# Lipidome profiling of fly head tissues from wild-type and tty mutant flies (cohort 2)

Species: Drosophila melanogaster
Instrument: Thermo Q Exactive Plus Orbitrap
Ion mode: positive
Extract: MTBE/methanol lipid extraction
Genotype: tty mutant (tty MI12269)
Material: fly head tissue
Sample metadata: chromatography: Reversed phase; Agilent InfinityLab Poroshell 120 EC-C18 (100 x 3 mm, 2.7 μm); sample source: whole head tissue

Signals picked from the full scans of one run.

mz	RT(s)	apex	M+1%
762.527	769	1.3e6	52
662.474	770	7.6e6	41
712.490	770	3.1e6	40
684.456	770	2.4e6	36
734.472	770	9.8e5	44
730.537	773	3.6e7	45
505.385	773	5.0e6	-
500.430	773	2.4e6	32
536.503	773	1.1e6	-
832.506	773	9.8e5	45
788.542	774	1.2e7	47
810.524	774	4.2e6	48
506.389	774	1.6e6	-
752.518	775	1.5e7	45
699.503	776	1.0e6	38
780.553	776	6.8e6	50
802.534	776	2.8e6	50
678.525	776	1.6e6	-
688.490	778	2.2e7	40
660.515	778	7.0e6	-
710.472	778	5.4e6	44
677.522	778	4.2e6	-
718.537	778	1.5e6	-
760.487	780	5.4e6	-
659.511	780	1.7e7	-
690.496	780	2.1e6	18
738.506	781	2.2e7	45
681.493	781	4.3e6	43
761.490	781	2.5e6	26
550.628	782	1.6e7	44
538.519	782	4.9e6	35
447.346	782	2.3e6	-
661.517	782	1.4e6	-
469.328	782	1.3e6	34
534.451	783	9.9e5	42
738.547	784	1.4e7	46
757.555	784	2.5e7	-
716.566	784	1.5e7	44
698.555	784	2.5e6	53
794.508	784	9.6e5	-
676.490	784	9.2e5	31
756.552	786	5.3e7	-
778.534	786	2.0e7	46
758.558	786	6.8e6	18
531.401	786	2.5e6	31
526.446	786	1.5e6	37
744.552	787	2.9e6	48
707.540	788	2.2e6	-
766.534	788	1.0e6	-
760.627	789	9.1e5	-
661.527	790	5.4e7	40
804.549	790	1.6e7	49
683.508	790	1.1e7	41
736.487	790	9.7e6	43
706.537	790	5.2e6	-
738.645	790	4.5e6	45
714.506	791	4.8e7	43
722.553	791	3.4e6	42
701.575	791	1.5e6	23
507.401	793	5.7e6	31
782.568	794	5.5e7	51
754.534	794	1.0e7	47
502.446	794	4.8e6	36
700.571	794	3.3e6	-
467.409	794	2.3e6	32
718.582	794	1.7e6	48
702.505	794	1.4e6	-
664.490	794	1.1e6	-
735.562	795	9.3e5	-
733.556	796	2.3e7	-
763.506	796	6.1e6	28
740.521	797	8.9e7	48
732.553	797	5.0e7	-
762.502	797	1.4e7	-
734.559	797	5.9e6	-
770.568	797	1.8e6	44
692.512	799	4.1e6	15
641.302	799	2.7e6	-
713.491	799	2.5e6	-
690.506	801	4.0e7	41
712.488	801	5.9e6	-
663.543	801	3.5e6	46
529.465	801	2.1e6	22
768.266	801	1.8e6	-
534.420	801	1.3e6	18
720.552	801	1.2e6	43
493.424	802	1.5e6	37
758.568	803	1.4e8	47
780.549	803	2.3e7	49
528.461	803	6.8e6	-
746.284	803	4.4e6	34
533.417	803	3.5e6	-
536.165	803	2.0e6	33
728.521	803	1.8e6	47
796.523	803	9.4e5	-
675.542	806	1.7e6	-
746.568	807	3.6e6	-
554.513	807	9.1e5	-
716.521	808	1.3e8	45
738.503	808	1.7e7	43
687.542	808	1.7e7	41
754.615	808	2.8e6	24
747.571	808	1.5e6	30
705.553	808	1.3e6	50
709.524	809	2.0e6	52
784.583	810	6.8e7	49
806.565	810	8.3e6	49
753.612	810	6.3e6	-
554.477	810	3.9e6	35
700.526	810	3.6e6	39
719.530	810	2.5e6	-
559.432	810	1.2e6	-
787.592	811	1.8e6	-
745.600	811	1.1e6	-
518.492	812	1.0e6	41
744.597	813	2.2e6	-
704.521	813	1.9e6	-
773.587	814	1.7e6	28
566.550	815	4.1e6	-
742.537	816	1.0e8	47
734.568	816	1.5e7	44
772.583	816	3.7e6	-
567.553	816	1.9e6	-
692.567	818	1.4e6	-
745.545	818	2.1e6	-
692.521	818	1.3e6	-
689.558	820	9.1e7	44
764.518	820	1.1e7	46
711.540	820	9.2e6	42
730.537	820	3.5e6	47
580.493	821	1.0e6	44
760.583	822	6.1e7	49
782.565	822	8.4e6	-
531.480	822	2.5e6	16
539.522	822	1.6e6	21
728.602	822	1.2e6	-
520.508	822	1.0e6	-
530.477	823	7.2e6	-
535.432	823	4.9e6	-
538.518	823	4.5e6	-
783.569	823	4.0e6	-
495.440	823	2.5e6	38
763.593	823	1.4e6	19
611.183	823	1.2e6	-
812.271	824	1.2e6	-
792.345	824	3.3e6	-
741.522	825	4.5e6	-
560.500	825	2.5e6	36
536.436	825	1.6e6	20
718.537	826	8.2e7	43
740.519	826	1.0e7	-
610.183	826	2.6e6	-
568.492	826	1.2e6	43
774.315	827	5.4e7	34
796.297	827	1.9e7	33
791.342	827	9.0e6	-
669.333	827	8.4e6	32
702.542	827	6.1e6	41
748.583	827	1.1e6	-
556.493	828	2.3e7	37
561.448	828	1.5e7	38
521.456	828	4.1e6	36
691.574	828	3.3e6	57
674.288	828	2.7e6	33
606.508	828	1.3e6	43
577.422	828	9.1e5	-
808.581	829	6.4e6	52
786.599	830	4.9e7	-
788.605	830	6.4e6	-
703.574	830	1.4e6	53
787.602	831	2.5e7	-
766.534	831	1.1e7	45
547.398	831	1.5e6	-
744.552	832	1.3e8	45
774.599	832	1.9e6	47
789.608	832	1.4e6	18
588.467	834	3.0e6	-
768.540	834	1.4e6	18
311.257	834	1.2e6	-
582.508	835	2.1e7	40
632.524	835	4.5e6	44
547.471	835	1.9e6	-
733.556	835	1.0e6	-
728.558	835	1.2e8	47
587.463	835	7.9e6	-
637.479	835	2.2e6	38
715.574	835	2.0e6	47
815.662	835	9.6e5	45
750.539	838	1.2e7	45
874.309	838	5.9e6	34
546.524	838	1.9e6	40
896.291	838	1.4e6	-
570.508	839	2.2e6	36
891.336	839	1.1e6	38
684.202	840	2.3e6	60
717.590	842	2.0e7	47
608.524	842	1.8e7	43
704.558	842	1.5e7	43
613.479	842	9.3e6	39
751.560	842	4.1e6	-
765.576	842	3.0e6	27
739.571	842	2.4e6	47
726.540	842	2.0e6	37
594.581	842	1.4e6	41
681.482	842	1.2e6	-
685.434	842	1.2e6	56
770.568	842	1.2e6	49
663.452	843	9.9e6	-
750.556	843	7.5e6	-
764.572	843	5.3e6	-
588.532	843	1.7e6	-
720.554	843	1.4e6	39
664.456	845	4.7e6	22
762.599	845	4.5e6	51
789.618	845	4.3e6	-
680.479	845	2.6e6	-
558.508	848	2.8e6	35
817.678	848	1.4e6	-
730.573	849	1.9e8	46
752.555	849	1.8e7	-
746.568	849	1.6e7	45
788.615	849	9.1e6	-
566.550	849	8.9e6	40
772.620	849	3.5e6	50
768.550	849	1.6e6	47
596.524	849	1.1e6	-
655.469	849	1.1e6	-
810.597	849	1.1e6	55
523.471	849	9.6e5	32
634.539	850	2.5e7	45
548.539	850	1.8e6	48
790.621	850	1.1e6	21
699.372	850	9.1e5	-
753.558	850	8.8e6	25
831.693	850	1.3e6	52
612.555	850	1.2e6	-
567.498	850	1.2e6	-
605.453	851	1.1e6	-
584.524	852	3.6e7	40
697.364	852	2.1e7	32
639.495	852	9.7e6	45
1155.970	852	1.2e6	82
549.487	852	5.7e6	36
590.483	852	5.0e6	-
702.320	852	3.3e6	29
758.220	852	1.9e6	61
311.258	853	1.1e6	19
589.479	855	1.3e7	-
772.584	856	2.3e6	50
1181.985	856	1.2e6	80
638.571	856	1.1e6	-
591.486	856	9.5e5	-
615.495	857	1.4e7	42
611.543	857	1.1e7	-
575.503	857	2.1e6	43
631.469	857	1.1e6	43
610.540	859	2.7e7	-
756.589	859	8.8e6	51
598.540	859	2.5e6	-
612.546	859	2.2e6	-
778.571	859	1.7e6	48
603.495	861	1.2e6	-
599.543	861	1.1e6	23
733.592	862	7.2e6	25
605.584	862	2.5e6	-
657.484	863	1.0e6	46
636.555	864	1.9e7	44
664.586	864	1.1e6	44
641.510	864	1.4e7	44
754.571	864	3.1e6	50
832.239	864	1.3e6	76
758.604	867	1.6e7	47
591.495	867	1.2e6	42
594.581	867	2.0e6	-
616.563	867	9.4e5	-
760.611	869	2.1e6	-
586.540	869	2.1e6	-
612.556	870	2.6e7	42
617.511	870	1.5e7	-
731.354	870	3.9e6	16
780.586	870	3.5e6	48
753.427	870	2.1e6	39
640.587	870	1.1e6	44
746.325	870	1.1e6	-
725.396	871	4.8e7	36
578.522	871	1.4e6	-
730.351	872	1.2e7	-
618.514	872	6.3e6	21
614.562	872	2.4e6	-
313.273	872	9.6e5	-
577.519	873	3.5e6	-
339.289	873	1.2e6	-
638.571	876	1.2e7	42
644.530	876	3.0e6	23
643.526	877	6.8e6	-
626.571	877	1.4e6	-
760.621	879	1.3e6	55
548.503	883	6.2e6	-
553.459	883	1.6e6	39
549.507	884	2.4e6	-
753.427	890	7.2e7	38
758.382	890	1.9e7	37
774.356	890	1.8e6	-
640.587	890	1.1e6	46
654.566	890	9.1e5	42
656.582	899	2.2e6	43
694.597	903	1.2e6	-
781.459	904	6.1e7	41
786.413	904	1.4e7	38
682.597	904	4.7e6	47
687.553	904	1.5e6	45
802.387	904	1.2e6	48
713.568	908	1.7e6	45
708.613	909	5.1e6	47
696.613	912	3.0e6	-
647.458	912	2.7e6	45
689.569	913	2.4e6	43
684.613	913	1.0e7	47
734.628	913	2.6e6	47
697.616	913	1.5e6	-
744.591	913	9.9e5	50
754.691	913	9.5e5	-
809.490	917	4.5e7	43
710.628	917	1.8e7	-
715.584	917	3.7e6	49
722.628	917	3.2e6	52
712.634	917	2.1e6	15
814.444	918	7.9e6	42
711.632	919	8.4e6	-
780.707	919	1.5e6	-
698.629	919	2.3e6	47
748.644	921	1.9e6	-
736.644	922	1.9e7	51
741.599	922	4.2e6	52
806.722	922	1.4e6	-
794.722	922	1.0e6	-
767.615	924	2.3e6	54
763.663	924	5.2e6	24
729.600	924	1.1e6	51
724.644	925	5.5e6	48
762.659	926	9.7e6	-
717.599	926	2.8e6	49
712.644	927	1.9e7	47
782.722	927	1.9e6	56
755.615	927	1.5e6	-
789.678	928	1.5e6	21
752.665	928	9.9e5	19
838.524	930	1.1e7	-
750.659	930	9.1e6	49
743.615	930	7.0e6	49
740.666	930	6.8e6	-
842.476	930	3.2e6	43
788.675	930	2.6e6	-
796.738	930	1.3e6	66
820.737	930	1.2e6	53
738.659	932	5.0e7	50
837.520	932	2.3e7	-
808.738	932	4.7e6	56
822.753	932	3.3e6	58
839.526	932	1.9e6	14
741.668	932	1.1e6	-
776.675	933	5.8e6	53
770.633	933	3.8e6	-
727.663	933	1.5e6	-
764.675	935	5.4e7	53
812.654	935	1.4e7	61
769.630	935	7.0e6	-
834.753	935	4.5e6	58
848.768	935	3.0e6	62
726.660	935	3.0e6	-
767.684	935	1.4e6	-
882.732	935	1.3e6	-
771.636	935	1.0e6	-
796.630	935	9.9e5	33
817.609	937	2.7e6	62
795.627	937	1.6e6	-
802.690	937	1.5e6	-
790.690	939	2.7e7	55
752.675	939	8.9e6	50
795.646	939	3.7e6	57
860.769	939	1.9e6	57
874.784	939	1.3e6	60
757.631	939	1.1e6	58
816.706	941	6.1e6	-
745.631	941	1.6e6	50
818.714	941	9.1e5	-
783.646	942	1.7e6	51
740.675	943	1.5e7	54
778.690	943	1.5e7	53
771.646	943	8.6e6	-
817.709	943	3.6e6	-
810.753	943	1.7e6	52
773.653	943	1.2e6	-
870.506	943	9.1e5	-
766.691	945	9.6e7	52
836.768	945	9.9e6	55
865.551	945	9.9e6	43
850.784	945	7.1e6	-
772.649	945	4.4e6	-
842.722	945	1.4e6	60
